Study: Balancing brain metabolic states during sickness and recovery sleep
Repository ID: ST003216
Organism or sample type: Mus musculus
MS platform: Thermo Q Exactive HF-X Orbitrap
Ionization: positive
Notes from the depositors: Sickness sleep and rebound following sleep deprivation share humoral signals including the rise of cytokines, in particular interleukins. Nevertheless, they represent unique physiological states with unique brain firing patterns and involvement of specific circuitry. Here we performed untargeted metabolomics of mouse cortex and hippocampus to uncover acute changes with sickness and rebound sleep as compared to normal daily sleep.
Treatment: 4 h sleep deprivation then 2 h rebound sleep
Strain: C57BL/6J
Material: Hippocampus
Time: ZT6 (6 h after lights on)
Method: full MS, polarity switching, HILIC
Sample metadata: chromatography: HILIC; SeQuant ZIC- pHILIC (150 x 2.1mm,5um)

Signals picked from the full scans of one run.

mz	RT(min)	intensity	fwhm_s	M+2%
195.001	18.90	3.9e5	152	-
257.977	18.90	3.8e5	156	-
193.993	18.90	2.7e5	21	-
176.991	18.93	4.9e5	20	-
552.857	18.95	1.5e6	94	-
393.919	18.97	4.3e5	87	-
411.917	18.97	4.2e5	125	-
176.975	18.99	7.1e5	18	-
212.103	18.99	3.2e5	42	-
130.050	19.01	3.4e6	33	-
143.107	19.01	1.5e6	286	-
115.075	19.01	1.1e6	222	-
212.089	19.03	4.3e5	44	-
176.968	19.03	3.0e5	13	-
118.086	19.05	6.0e6	13	-
104.071	19.05	5.1e6	46	-
194.084	19.05	4.3e6	13	-
135.102	19.05	2.7e6	147	-
124.097	19.05	2.7e6	89	-
122.081	19.05	2.4e6	11	-
132.102	19.05	2.2e6	20	-
136.062	19.05	1.5e6	128	-
124.087	19.05	6.2e5	12	-
119.040	19.05	4.4e5	44	-
253.964	19.05	3.1e5	126	-
176.055	19.07	1.5e6	76	-
158.045	19.07	3.0e5	75	-
398.875	19.09	3.1e5	36	-
126.055	19.10	3.2e5	238	-
123.040	19.12	4.3e5	165	-
236.938	19.14	4.2e5	115	-
271.975	19.16	2.8e5	95	-
212.070	19.16	2.7e5	27	-
254.948	19.20	6.0e5	118	-
132.102	19.22	2.9e6	30	-
122.081	19.22	2.7e6	25	-
220.935	19.22	7.4e5	18	-
396.899	19.22	4.7e5	19	-
416.873	19.22	3.1e5	22	-
365.207	19.24	3.1e5	14	-
223.064	19.26	1.1e6	14	-
143.040	19.26	4.2e5	52	-
201.148	19.28	3.8e5	10	-
276.196	19.29	5.5e6	13	-
327.253	19.29	4.9e6	8	-
488.394	19.29	4.4e6	9	4
228.196	19.29	1.4e6	9	-
234.185	19.29	7.4e5	11	-
161.096	19.29	7.4e5	15	-
391.284	19.29	5.6e5	14	-
419.315	19.29	5.6e5	9	-
280.162	19.29	4.8e5	14	-
220.133	19.29	3.9e5	11	-
230.248	19.29	3.1e5	9	-
229.180	19.29	3.0e5	10	-
310.201	19.29	2.9e5	10	-
272.258	19.29	2.8e5	8	-
544.457	19.31	5.9e6	8	5
355.284	19.31	5.7e6	7	2
247.180	19.31	2.1e6	8	-
663.453	19.31	1.8e6	7	9
233.190	19.31	1.7e6	7	8
224.201	19.31	1.0e6	8	-
228.232	19.31	6.9e5	7	-
276.930	19.31	6.8e5	19	-
191.085	19.31	6.6e5	7	-
282.279	19.31	5.7e5	7	-
680.479	19.31	5.5e5	7	-
310.310	19.31	5.4e5	7	-
275.175	19.31	5.2e5	8	-
210.185	19.31	4.2e5	8	-
447.346	19.31	4.1e5	9	-
256.263	19.31	4.0e5	8	-
198.185	19.31	3.6e5	7	-
321.315	19.31	3.3e5	7	-
211.169	19.31	2.9e5	8	-
245.201	19.31	2.8e5	9	-
212.164	19.31	2.7e5	10	-
209.190	19.31	2.7e5	7	-
647.458	19.33	1.6e6	8	14
383.315	19.33	1.4e6	9	-
572.488	19.33	1.1e6	9	9
250.180	19.33	6.8e5	8	-
200.201	19.33	4.9e5	8	-
172.169	19.33	4.4e5	8	-
284.294	19.33	3.8e5	10	-
186.185	19.33	3.3e5	8	-
222.185	19.33	3.0e5	8	-
249.196	19.35	5.3e5	8	-
219.047	19.35	4.1e5	8	-
236.074	19.35	3.8e5	8	-
191.143	19.35	3.1e5	9	-
205.159	19.35	2.7e5	10	-
311.164	19.37	3.2e5	9	-
144.982	19.39	2.8e6	105	45
250.988	19.39	1.3e6	8	-
122.096	19.39	5.1e5	11	-
268.014	19.39	3.7e5	8	-
124.087	19.41	1.9e6	16	-
88.076	19.49	6.2e6	10	-
128.107	19.49	5.3e6	17	-
195.113	19.49	4.7e5	11	-
194.085	19.54	2.1e6	5	-
88.076	19.64	5.5e6	9	-
239.139	19.64	2.8e6	18	-
124.087	19.68	2.6e6	16	-
194.084	19.72	1.9e6	14	-
202.180	19.75	4.7e5	52	-
876.801	19.81	3.2e5	41	-
88.076	19.83	5.9e6	7	-
194.085	19.85	1.8e6	20	-
88.076	19.87	5.9e6	9	-
104.071	19.87	2.3e6	78	-
902.816	19.95	1.1e6	43	25
88.076	19.98	5.7e6	5	-
124.087	19.98	3.8e6	18	-
88.076	20.04	5.8e6	24	-
124.087	20.12	4.2e6	13	-
128.107	20.14	5.3e6	17	-
194.085	20.18	1.5e6	7	-
124.087	20.23	4.4e6	7	-
239.139	20.25	3.1e6	27	-
194.084	20.33	1.4e6	6	-
88.076	20.46	5.6e6	5	-
85.076	20.46	9.4e5	5	-
125.071	20.50	2.3e6	38	-
194.085	20.54	1.3e6	9	-
114.066	20.64	3.6e6	161	-
88.076	20.70	5.7e6	15	-
194.085	20.79	1.3e6	12	-
88.076	20.83	5.8e6	10	-
88.076	20.94	6.0e6	7	-
194.085	20.98	1.3e6	15	-
88.076	21.04	6.1e6	7	-
85.076	21.04	1.9e6	5	-
103.087	21.04	6.0e5	9	-
110.071	21.04	3.7e5	5	-
76.039	21.04	3.4e5	5	-
239.139	21.10	4.3e6	47	-
239.139	21.19	4.5e6	13	-
88.076	21.25	5.2e6	5	-
194.085	21.27	1.5e6	16	-
125.071	21.31	3.6e6	46	-
85.076	21.31	1.8e6	5	-
112.087	21.31	6.7e5	8	-
76.039	21.31	2.9e5	6	-
110.071	21.37	4.1e5	8	-
132.102	21.44	1.5e6	38	-
85.076	21.46	4.7e6	3	-
98.071	21.46	1.2e6	5	-
112.087	21.46	1.0e6	5	-
110.071	21.46	9.9e5	5	-
99.055	21.46	9.2e5	5	-
84.056	21.46	5.8e5	5	-
113.071	21.46	5.8e5	6	-
97.076	21.46	5.4e5	5	-
76.039	21.46	5.4e5	3	-
140.082	21.46	5.4e5	5	-
122.071	21.46	5.0e5	5	-
101.035	21.46	3.7e5	5	-
81.045	21.46	3.7e5	6	-
87.055	21.46	3.3e5	5	-
137.082	21.46	2.8e5	6	-
163.098	21.46	2.7e5	5	-
194.085	21.50	1.6e6	11	-
114.066	21.56	3.2e6	17	-
166.097	21.56	1.2e6	174	-
122.071	21.58	3.1e5	5	-
112.087	21.60	8.3e5	5	-
98.071	21.60	7.1e5	5	-
85.076	21.60	4.6e5	5	-
110.071	21.60	4.3e5	5	-
97.076	21.60	4.0e5	5	-
194.085	21.62	1.7e6	10	-
88.076	21.77	5.9e6	7	-
85.076	21.86	1.6e6	6	-
132.102	21.90	1.4e6	37	-
194.085	22.00	1.7e6	9	-
85.076	22.02	1.5e6	5	-
110.071	22.02	4.2e5	5	-
194.085	22.07	1.9e6	7	-
112.087	22.13	5.7e5	6	-
149.023	22.19	5.4e6	46	-
194.084	22.23	1.9e6	9	-
88.076	22.27	6.4e6	6	-
104.071	22.30	2.7e6	72	-
194.084	22.40	2.0e6	9	-
124.097	22.44	1.4e6	7	-
98.071	22.46	1.2e6	5	-
112.087	22.46	6.5e5	5	-
110.071	22.46	4.9e5	5	-
97.076	22.46	3.9e5	5	-
122.071	22.46	3.3e5	5	-
194.085	22.49	2.3e6	7	-
239.139	22.51	4.9e6	88	-
85.076	22.53	1.3e6	5	-
103.087	22.53	4.1e5	8	-
194.084	22.65	2.2e6	13	-
88.076	22.76	6.3e6	3	-
104.071	22.80	3.3e6	30	-
104.071	22.88	3.2e6	5	-
85.076	22.90	8.7e5	5	-
88.076	22.92	6.3e6	7	-
194.085	23.03	2.5e6	11	-
88.076	23.05	6.5e6	13	-
85.076	23.05	1.1e6	5	-
103.087	23.05	2.9e5	8	-
194.084	23.16	2.6e6	11	-
88.076	23.20	6.0e6	7	-
104.071	23.30	3.7e6	32	-
88.076	23.41	6.4e6	6	-
194.085	23.45	3.0e6	11	-
88.076	23.47	6.4e6	11	-
239.139	23.58	4.6e6	31	-
85.076	23.68	2.5e6	5	-
98.071	23.68	2.0e6	5	-
99.055	23.68	1.2e6	5	-
112.087	23.68	1.2e6	5	-
103.087	23.68	1.0e6	6	-
110.071	23.68	9.3e5	5	-
140.082	23.68	6.2e5	5	-
84.056	23.68	5.4e5	5	-
122.071	23.68	5.4e5	5	-
97.076	23.68	5.1e5	5	-
76.039	23.68	4.0e5	3	-
137.082	23.68	3.2e5	7	-
128.118	23.68	2.8e5	5	-
163.098	23.68	2.7e5	9	-
101.035	23.68	2.7e5	5	-
194.085	23.74	3.1e6	21	-
124.097	23.81	1.3e6	5	-
98.071	23.85	1.1e6	5	-
85.076	23.85	6.3e5	5	-
194.085	23.87	3.3e6	9	-
104.071	23.93	4.2e6	34	-
125.071	23.99	4.0e6	161	-
194.085	24.00	3.4e6	8	-
132.102	24.06	1.5e6	107	-
239.139	24.08	4.8e6	14	-
104.071	24.16	4.2e6	10	-
194.085	24.16	3.3e6	10	-
88.076	24.18	6.3e6	6	-
149.023	24.20	6.1e6	123	-
85.076	24.21	1.3e6	5	-
112.087	24.21	6.3e5	5	-
110.071	24.21	4.7e5	5	-
103.087	24.21	4.0e5	7	-
194.084	24.31	3.6e6	6	-
136.022	24.33	1.1e6	73	-
132.102	24.35	1.4e6	21	-
104.071	24.37	4.5e6	13	-
118.086	24.37	3.0e6	56	-
194.085	24.42	3.6e6	7	-
239.139	24.44	4.8e6	11	-
85.076	24.44	1.7e6	5	-
76.039	24.44	2.9e5	9	-
126.103	24.48	3.2e5	7	-
85.076	24.61	2.1e6	7	-
110.071	24.61	4.1e5	18	-
103.087	24.63	7.6e5	8	-
132.102	24.67	1.4e6	49	-
98.071	24.67	9.5e5	8	-
112.087	24.67	5.8e5	14	-
171.113	24.69	5.0e6	204	-
104.071	24.69	4.8e6	14	-
73.076	24.69	5.0e5	6	-
239.139	24.71	4.7e6	25	-
130.159	24.71	2.8e6	129	-
100.076	24.73	7.9e5	884	-
85.076	24.75	8.9e5	5	-
104.071	24.79	4.7e6	19	-
194.085	24.86	4.2e6	25	-
85.076	24.98	1.7e6	6	-
103.087	24.98	3.4e5	7	-
98.071	25.01	1.1e6	6	-
110.071	25.01	6.8e5	6	-
122.071	25.01	5.5e5	5	-
97.076	25.01	3.8e5	7	-
149.023	25.03	6.3e6	49	-
104.071	25.09	5.1e6	7	-
239.139	25.09	4.9e6	7	-
124.097	25.09	1.0e6	5	-
194.084	25.13	4.2e6	7	-
130.159	25.13	3.1e6	23	-
239.139	25.21	4.6e6	5	-
194.085	25.28	4.1e6	11	-
112.087	25.28	8.2e5	7	-
239.139	25.30	4.6e6	7	-
85.076	25.30	1.6e6	6	-
98.071	25.30	1.4e6	6	-
110.071	25.30	8.6e5	6	-
122.071	25.30	5.9e5	7	-
103.087	25.30	4.7e5	6	-
97.076	25.30	4.3e5	7	-
137.082	25.30	3.9e5	6	-
111.092	25.30	3.7e5	26	-
136.087	25.30	2.7e5	7	-
104.071	25.40	4.9e6	5	-
239.139	25.40	4.7e6	32	-
190.107	25.45	1.9e6	141	-
132.102	25.45	1.5e6	11	-
85.076	25.45	1.1e6	5	-
110.071	25.45	7.0e5	8	-
98.071	25.51	2.3e6	5	-
112.087	25.51	1.2e6	8	-
140.082	25.51	7.9e5	5	-
113.071	25.51	7.3e5	5	-
84.056	25.51	6.9e5	5	-
122.071	25.51	6.3e5	8	-
137.082	25.51	5.3e5	6	-
97.076	25.51	4.8e5	8	-
125.082	25.51	4.7e5	7	-
128.082	25.51	3.9e5	7	-
126.066	25.51	3.9e5	5	-
179.093	25.51	3.5e5	8	-
152.082	25.51	3.4e5	5	-
87.055	25.51	3.4e5	5	-
136.087	25.51	3.0e5	10	-
138.066	25.51	3.0e5	5	-
155.093	25.51	2.9e5	9	-
117.066	25.51	2.8e5	7	-
154.097	25.51	2.7e5	8	-
85.076	25.59	1.0e6	3	-
104.071	25.64	5.6e6	21	-
85.076	25.81	1.1e6	6	-
103.087	25.81	3.5e5	5	-
132.102	25.85	1.4e6	25	-
